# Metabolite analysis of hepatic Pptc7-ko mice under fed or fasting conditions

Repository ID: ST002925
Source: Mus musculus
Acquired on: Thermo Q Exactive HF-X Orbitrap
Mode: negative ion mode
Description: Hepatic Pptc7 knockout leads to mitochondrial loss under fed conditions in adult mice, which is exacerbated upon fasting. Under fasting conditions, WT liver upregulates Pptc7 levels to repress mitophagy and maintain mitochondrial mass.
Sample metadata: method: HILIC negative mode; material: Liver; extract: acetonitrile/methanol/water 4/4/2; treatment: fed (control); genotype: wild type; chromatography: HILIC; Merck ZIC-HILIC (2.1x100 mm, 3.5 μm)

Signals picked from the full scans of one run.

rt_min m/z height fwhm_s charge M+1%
16.46 174.961 2.8e6 531 - -
16.46 84.950 1.7e6 62 - -
16.46 196.902 8.2e5 455 - -
16.52 154.967 8.8e5 10 - -
16.55 140.985 1.5e6 8 - -
16.57 288.909 2.9e6 467 - -
16.58 91.029 1.3e6 18 - -
16.58 492.799 9.7e5 206 - -
16.61 155.038 7.5e5 10 - -
16.63 136.990 2.5e6 4 - -
16.63 155.036 9.8e5 22 - -
16.69 120.037 1.2e6 20 - -
16.70 140.985 1.6e6 6 - -
16.71 136.935 7.1e5 6 - -
16.73 91.029 1.2e6 24 - -
16.79 156.004 5.0e6 539 - -
16.86 88.987 7.7e5 73 - -
16.86 136.990 3.0e6 27 - -
16.87 140.985 1.6e6 16 - -
16.92 433.831 9.2e5 278 - -
16.94 154.967 7.4e5 8 - -
16.96 315.927 3.1e6 530 - -
16.96 364.889 2.0e6 452 - -
16.96 294.942 2.0e6 470 - -
16.96 474.840 8.4e5 74 - -
16.96 175.953 8.3e5 528 - -
16.96 353.857 6.9e5 62 - -
16.96 442.866 6.5e5 223 - -
16.97 120.037 1.3e6 11 - -
16.97 631.743 6.3e5 33 - -
16.99 95.979 1.8e6 44 - -
17.01 154.965 1.0e6 51 - -
17.02 130.956 1.1e6 481 - -
17.06 172.918 7.9e5 15 - -
17.07 233.978 3.4e6 497 - -
17.07 234.975 2.5e6 520 - -
17.07 373.864 1.7e6 343 - -
17.08 766.690 6.6e5 40 - -
17.10 76.969 1.4e6 48 - -
17.10 553.765 8.7e5 186 - -
